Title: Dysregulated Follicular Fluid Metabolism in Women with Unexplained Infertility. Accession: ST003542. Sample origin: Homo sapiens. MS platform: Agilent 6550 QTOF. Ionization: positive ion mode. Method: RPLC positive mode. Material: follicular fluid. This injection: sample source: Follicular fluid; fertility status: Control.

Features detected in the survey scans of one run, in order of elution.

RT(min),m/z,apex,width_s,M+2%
13.74,692.6245,1.8e3,67,-
13.74,768.6955,1.6e3,89,-
13.80,694.6404,1.1e4,101,16
13.80,139.1209,9.7e3,258,-
13.80,816.5779,4.1e3,122,-
13.80,570.4498,2.8e3,247,-
13.80,275.2731,2.3e3,255,-
13.80,368.4193,1.9e3,259,-
13.80,105.0681,1.8e3,95,-
13.80,547.3948,1.7e3,183,-
13.80,577.4614,1.7e3,120,-
13.87,437.3393,5.3e3,229,-
13.87,684.3608,2.9e3,112,-
13.87,608.2608,2.2e3,219,-
13.87,658.5028,1.6e3,257,-
13.87,342.2586,1.3e3,33,-
13.92,831.5604,5.4e3,194,-
13.92,726.5497,3.8e3,238,-
13.92,474.2792,2.9e3,222,-
13.92,370.2895,2.2e3,248,-
13.98,530.3410,3.2e3,228,-
13.98,572.4801,2.3e3,221,-
13.98,314.2273,2.2e3,205,-
13.98,299.1353,2.1e3,118,-
13.98,360.3155,2.0e3,200,-
14.06,791.5665,2.9e3,198,-
14.06,764.5461,2.1e3,133,-
14.06,507.3272,1.5e3,168,-
14.12,848.5273,1.7e3,61,-
14.12,856.4834,1.3e3,27,-
14.16,862.5010,5.5e3,195,-
14.16,890.5285,4.7e3,176,-
14.16,123.0787,3.1e3,229,-
14.16,817.5821,2.2e3,142,-
14.16,878.5174,1.4e3,49,-
14.16,612.2816,1.2e3,30,-
14.24,540.4384,2.9e3,255,-
14.24,865.5152,2.8e3,182,-
14.24,796.5175,2.7e3,202,-
14.24,717.5764,1.3e3,38,-
